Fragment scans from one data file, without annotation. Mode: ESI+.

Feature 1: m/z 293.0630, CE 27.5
[293.0624,1.000], [184.0461,0.234], [161.9946,0.416], [161.0303,0.172], [143.0191,0.232], [127.0391,0.178], [118.0864,0.410], [106.0123,0.142]
[85.0289,0.341], [73.9298,0.157], [67.9851,0.132], [57.9631,0.126], [51.0128,0.122]

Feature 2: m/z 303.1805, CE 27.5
[303.1804,0.292], [260.1136,0.122], [237.0968,0.162], [205.9806,0.087], [194.0299,0.512], [178.0346,0.317], [171.0139,1.000], [162.0406,0.134]
[155.0191,0.262], [153.0037,0.192], [104.9926,0.260], [94.0829,0.058], [81.0704,0.088], [71.0863,0.111], [57.0707,0.052]

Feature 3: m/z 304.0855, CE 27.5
[304.0851,0.878], [281.0698,0.079], [260.0937,0.085], [221.0597,0.155], [210.0439,0.102], [198.0446,0.149], [180.0313,0.092], [175.0273,0.136]
[165.1522,0.069], [104.9927,0.079], [57.0106,0.050], [56.9656,1.000]

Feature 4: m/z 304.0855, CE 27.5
[304.0855,0.334], [278.1060,0.094], [260.0943,0.468], [237.0806,0.119], [184.0451,0.081], [159.9569,0.077], [104.9925,0.250], [56.9656,1.000]

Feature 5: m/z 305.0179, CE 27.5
[181.0281,0.312], [158.0141,0.346], [140.0024,0.559], [116.9868,0.424], [98.9762,1.000], [81.0708,0.260], [68.0070,0.182], [56.9656,0.454]

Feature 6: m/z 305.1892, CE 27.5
[305.1888,0.836], [198.1123,0.045], [150.0585,0.107], [147.0442,0.235], [133.0318,0.082], [119.0497,0.060], [114.1280,0.046], [104.0532,0.275]
[91.0546,0.068], [70.0658,0.062], [69.0706,0.236], [61.0114,0.137], [60.0816,1.000], [58.0659,0.081], [56.0503,0.220]

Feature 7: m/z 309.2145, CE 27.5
[309.2145,1.000], [277.8682,0.056], [250.1420,0.070], [222.1480,0.167], [205.0954,0.082], [164.0683,0.281], [114.1435,0.055], [60.0818,0.068]

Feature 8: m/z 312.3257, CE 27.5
[312.3262,1.000], [60.0815,0.084], [57.0706,0.199]

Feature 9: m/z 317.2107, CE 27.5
[317.2140,0.506], [218.8697,0.376], [151.0751,0.401], [137.0966,1.000], [137.0598,0.708], [123.0809,0.456], [119.0857,0.944], [114.8826,0.356]
[109.1016,0.863], [109.0655,0.524], [107.0860,0.794], [95.0494,0.452], [93.0703,0.539], [91.0548,0.487], [81.0704,0.700], [69.0704,0.421]
[67.0551,0.416], [57.0704,0.329]

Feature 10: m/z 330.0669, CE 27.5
[308.1699,0.150], [246.9425,0.157], [210.0257,0.428], [203.0392,0.196], [198.0617,0.283], [187.0089,0.222], [185.0285,0.163], [184.0455,0.697]
[165.0514,0.286], [143.0190,0.315], [142.0347,0.444], [140.0103,0.156], [124.0244,0.214], [119.0193,0.433], [115.1534,0.139], [105.0702,0.154]
[101.0087,0.297], [98.9847,1.000], [84.0452,0.163]

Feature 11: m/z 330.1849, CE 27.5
[330.1841,0.355], [98.9845,0.071], [91.0547,1.000], [88.0066,0.055], [58.0622,0.044]

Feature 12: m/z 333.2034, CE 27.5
[333.2027,1.000], [214.2190,0.064], [181.0152,0.075], [123.9750,0.060], [67.0550,0.060]

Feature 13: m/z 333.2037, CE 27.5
[333.2039,1.000], [218.6030,0.116], [190.7273,0.111], [189.6820,0.115], [88.5591,0.110], [74.8697,0.118], [52.8715,0.101]

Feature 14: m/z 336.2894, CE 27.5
[336.2884,1.000], [291.2318,0.211], [238.2174,0.310], [107.0859,0.158], [100.0405,0.123], [99.0807,0.141], [81.0704,0.233], [76.9809,0.117]
[72.0450,0.599], [71.0862,0.302], [69.0705,0.122], [67.0548,0.143], [59.9013,0.088]

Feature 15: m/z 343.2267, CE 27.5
[343.2254,0.779], [340.1868,0.172], [325.2139,0.163], [163.1115,0.441], [157.1016,0.162], [151.0758,0.414], [148.8598,0.143], [147.1179,0.157]
[145.1010,0.810], [143.0862,0.154], [135.1170,0.149], [123.0805,0.292], [121.0652,0.167], [119.0857,0.338], [117.0702,0.311], [109.0649,0.159]
[107.0861,0.539], [105.0704,1.000], [95.0860,0.776], [95.0495,0.634], [93.0704,0.727], [91.0545,0.437], [83.0496,0.157], [81.0704,0.333]
[79.0548,0.232], [71.0497,0.252], [69.0342,0.156], [67.0548,0.419]

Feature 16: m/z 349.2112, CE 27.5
[349.2108,1.000], [225.0423,0.091], [205.3951,0.102], [91.7177,0.180], [53.8119,0.063]

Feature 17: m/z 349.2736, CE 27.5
[349.2721,0.913], [293.2121,0.246], [234.0054,0.175], [123.0804,1.000], [115.8501,0.162], [111.8549,0.156], [109.0654,0.180], [95.0858,0.232]
[69.0705,0.279], [67.0547,0.236]

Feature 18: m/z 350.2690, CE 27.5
[350.2710,0.186], [266.2122,1.000], [227.9556,0.133], [221.1526,0.720], [211.2580,0.130], [131.9065,0.139], [95.0497,0.228], [72.9296,0.121]
[57.0707,0.242]

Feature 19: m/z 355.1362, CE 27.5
[355.1372,1.000], [310.0411,0.160], [132.4451,0.152], [65.3400,0.097], [59.6436,0.093], [58.7570,0.107]

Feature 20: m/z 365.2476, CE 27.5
[365.2486,1.000], [208.1271,0.393], [203.0542,0.503], [191.1443,0.411], [175.8237,0.307], [173.1333,0.644], [169.1012,0.524], [157.1014,0.403]
[147.1176,0.416], [145.1014,0.405], [131.0859,0.386], [121.1020,0.553], [119.0863,0.591], [114.1390,0.324], [114.1306,0.374], [105.0707,0.625]
[95.0862,0.425], [95.0499,0.431], [93.0705,0.797], [91.0552,0.786], [86.0972,0.367], [67.0551,0.689], [55.0554,0.378]

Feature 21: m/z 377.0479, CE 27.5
[377.0464,1.000], [252.0685,0.620], [91.0546,0.721], [78.9288,0.499], [72.0815,0.582], [60.0816,0.484], [60.0574,0.469], [55.9757,0.414]

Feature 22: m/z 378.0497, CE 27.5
[315.0639,0.524], [225.8339,0.494], [125.9373,0.398], [102.8976,0.334], [86.0968,0.499], [84.0812,0.517], [74.9810,0.366], [72.0812,0.354]
[70.0658,1.000], [56.9656,0.567]

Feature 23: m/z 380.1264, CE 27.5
[380.1262,0.899], [358.1086,0.084], [357.1096,0.891], [339.1010,0.295], [338.1050,1.000], [321.0878,0.384], [320.1031,0.187], [315.0884,0.392]
[298.0752,0.213], [297.0810,0.177], [291.0674,0.100], [279.0756,0.138], [262.0530,0.210], [258.1822,0.076], [249.0572,0.182], [228.0531,0.076]
[226.0419,0.084], [223.0420,0.072], [107.0368,0.062], [76.9662,0.057], [54.0777,0.058]

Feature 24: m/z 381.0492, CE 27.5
[343.0646,0.073], [303.0625,0.083], [302.0336,0.200], [294.7917,0.072], [285.0544,0.185], [262.0389,0.207], [244.0284,0.109], [239.0231,0.132]
[221.0145,0.071], [218.1135,0.064], [215.2349,0.075], [181.0296,0.071], [158.0127,0.099], [147.0441,1.000], [140.0024,0.102], [119.0492,0.341]
[116.9862,0.071], [98.9758,0.077], [91.0548,0.184], [83.8656,0.058], [60.0452,0.068], [56.9656,0.315], [51.9121,0.055]

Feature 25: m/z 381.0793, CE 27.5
[381.0788,1.000], [350.9732,0.076], [256.0597,0.064], [159.2624,0.067], [148.5401,0.056], [140.6561,0.059], [139.3963,0.053], [99.6459,0.047]
[63.6077,0.044], [62.7084,0.046]

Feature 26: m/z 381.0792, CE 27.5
[381.0773,1.000], [333.1171,0.126], [130.1649,0.103], [129.0262,0.128]

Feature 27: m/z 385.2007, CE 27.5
[385.2006,0.356], [348.1590,0.052], [279.1389,0.057], [256.1235,0.041], [241.2280,0.133], [225.0919,0.098], [188.0597,0.053], [181.0282,0.130]
[158.0124,0.141], [147.0444,0.061], [140.0016,0.161], [134.9973,0.118], [116.9862,0.140], [98.9756,0.126], [86.0972,0.041], [84.0454,0.041]
[70.0661,0.086], [60.0816,1.000], [56.9656,0.283]

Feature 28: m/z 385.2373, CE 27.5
[385.2392,1.000], [303.1564,0.291], [181.1019,0.373], [171.1168,0.269], [157.1019,0.326], [143.0858,0.668], [141.0709,0.278], [131.0862,0.494]
[129.0706,0.358], [125.0362,0.247], [119.0862,0.542], [117.0704,0.550], [105.0703,0.338], [95.0862,0.385], [93.0705,0.322], [91.0550,0.734]
[83.0864,0.317], [81.0706,0.562], [79.0548,0.297], [67.0551,0.620], [55.0552,0.224]

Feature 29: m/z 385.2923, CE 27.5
[385.2929,1.000], [367.5011,0.075], [346.6044,0.075], [302.8843,0.082], [161.5968,0.068], [153.6823,0.073], [79.0549,0.064], [73.7726,0.061]
[65.1908,0.059], [65.1690,0.057], [56.1501,0.065]

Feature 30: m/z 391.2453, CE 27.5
[391.2451,1.000], [210.4881,0.049], [158.2586,0.054], [149.0236,0.288], [79.4947,0.051], [79.3055,0.038], [53.5889,0.037], [53.1835,0.036]
[50.4260,0.036], [50.2789,0.032]

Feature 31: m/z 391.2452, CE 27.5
[391.2446,0.553], [317.8927,0.132], [149.0233,1.000], [117.0170,0.123], [113.0948,0.114], [111.9692,0.117], [71.0862,0.247], [57.0708,0.230]

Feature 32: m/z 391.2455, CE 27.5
[391.2447,0.954], [317.0984,0.129], [253.9675,0.124], [236.2873,0.108], [204.0410,0.106], [149.0234,1.000], [71.0860,0.153], [69.0708,0.112]
[57.0705,0.154]

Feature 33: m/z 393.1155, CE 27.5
[393.1149,1.000], [376.7757,0.116], [349.1279,0.227], [170.9474,0.123], [149.0232,0.127], [129.1483,0.110], [122.0957,0.105], [109.1015,0.148]
[105.0703,0.127], [102.0551,0.124], [86.0971,0.154], [71.0965,0.101], [70.0657,0.114]

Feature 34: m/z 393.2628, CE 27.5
[169.1228,0.832], [133.1017,0.528], [129.0703,0.637], [113.0964,0.517], [109.1017,1.000], [107.0859,0.666], [105.0706,0.813], [93.0704,0.712]
[91.0546,0.570], [86.0968,0.459], [81.0704,0.640], [81.0343,0.401], [79.0548,0.536], [69.0706,0.445], [67.0549,0.817], [60.0715,0.428]
[56.9655,0.492]

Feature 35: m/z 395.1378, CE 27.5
[297.0346,1.000], [67.0548,0.558], [64.0805,0.658], [57.0706,0.628]

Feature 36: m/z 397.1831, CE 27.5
[397.1820,1.000], [228.1882,0.071], [128.0718,0.059], [70.9276,0.057]

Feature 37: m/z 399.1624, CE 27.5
[399.1624,1.000], [287.0390,0.147], [152.3573,0.072], [102.3679,0.060], [100.3795,0.060], [91.7103,0.068]

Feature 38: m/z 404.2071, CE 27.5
[230.0956,0.976], [186.1057,0.405], [175.1190,0.346], [127.0325,1.000], [116.0712,0.052], [100.0223,0.061], [86.0065,0.040], [70.0659,0.183]
[69.0581,0.087], [68.0503,0.067], [62.0608,0.210], [60.0816,0.360], [60.0566,0.089]

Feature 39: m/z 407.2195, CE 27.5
[403.1021,0.883], [367.9368,0.957], [366.3835,1.000], [349.0179,0.959], [295.1945,0.986]

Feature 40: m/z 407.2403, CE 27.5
[407.2400,1.000], [166.0742,0.058], [156.1646,0.055], [109.9098,0.051]

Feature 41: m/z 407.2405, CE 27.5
[407.2406,1.000], [245.2721,0.061], [132.1025,0.108], [98.0824,0.057], [88.0763,0.063], [70.0660,0.065], [57.0708,0.052]

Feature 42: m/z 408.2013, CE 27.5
[408.2070,0.639], [321.2095,0.501], [215.1440,0.545], [175.1122,0.888], [154.0350,0.399], [153.0184,0.725], [147.1179,0.350], [136.0756,1.000]
[131.0855,0.503], [120.0813,0.493], [105.0703,0.656], [91.0549,0.422], [86.0970,0.928], [84.0449,0.603], [79.0549,0.479], [70.0660,0.619]
[69.0706,0.317], [67.0549,0.425]

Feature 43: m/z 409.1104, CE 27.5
[409.1094,1.000], [390.1027,0.197], [365.1191,0.310], [147.0438,0.247], [131.1195,0.137], [118.8343,0.130], [111.9178,0.142], [86.1055,0.137]
[86.0969,0.414], [70.0657,0.332], [64.0925,0.108]

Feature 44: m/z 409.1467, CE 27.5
[409.1442,0.565], [357.9217,0.095], [356.4386,0.096], [258.8435,0.099], [247.0937,1.000], [206.9471,0.074], [65.9957,0.063], [60.9714,0.064]

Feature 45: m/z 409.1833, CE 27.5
[409.1829,1.000], [142.0774,0.047], [127.0758,0.072], [127.0385,0.054], [105.0190,0.043], [86.0972,0.065], [85.0655,0.097], [85.0289,0.127]
[72.0813,0.049], [56.0503,0.032]

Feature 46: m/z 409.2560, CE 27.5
[409.2556,1.000], [283.6527,0.093], [123.1163,0.110], [62.5336,0.085], [61.7975,0.069], [51.2668,0.067]

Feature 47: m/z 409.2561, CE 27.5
[409.2556,1.000], [278.1387,0.099], [240.1937,0.096], [161.9966,0.097], [75.0578,0.076], [72.8793,0.085]

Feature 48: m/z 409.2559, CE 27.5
[409.2552,1.000], [384.2668,0.101], [281.2165,0.093], [251.8101,0.097], [97.0886,0.074]

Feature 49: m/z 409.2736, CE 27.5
[409.2718,0.505], [221.1537,0.872], [203.1429,0.341], [201.1265,0.226], [175.1119,0.369], [171.1172,0.196], [165.0915,0.221], [157.1015,0.218]
[147.1167,0.595], [145.1017,0.583], [143.0856,0.221], [142.0773,0.211], [133.1012,0.474], [131.0856,0.307], [123.0807,0.244], [121.1016,0.270]
[119.0860,0.945], [107.0860,0.214], [105.0703,1.000], [95.0858,0.551], [95.0496,0.874], [93.0704,0.947], [91.0546,0.632], [81.0704,0.584]
[79.0549,0.244], [69.0706,0.220], [67.0549,0.430], [55.0549,0.375]

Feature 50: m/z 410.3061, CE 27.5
[410.3062,1.000], [346.3057,0.120], [159.9755,0.071], [152.1344,0.082], [95.0345,0.067]

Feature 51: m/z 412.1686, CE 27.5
[412.1677,1.000], [295.0656,0.300], [283.1271,0.943], [263.0668,0.280], [246.2086,0.270], [196.8056,0.268], [150.9948,0.267], [147.0653,0.376]
[147.0445,0.706], [140.1855,0.318], [127.0390,0.667], [119.0487,0.363], [105.0185,0.344], [101.9739,0.287], [101.8669,0.273], [97.0288,0.514]
[87.0084,0.281], [85.0289,0.819], [81.0341,0.260], [70.0658,0.491], [69.0342,0.447]

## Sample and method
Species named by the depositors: Physcomitrium patens
Mass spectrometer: Q Exactive
Data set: Reference metabolome of Physcomitrium patens, several tissues, redundant spectra removed
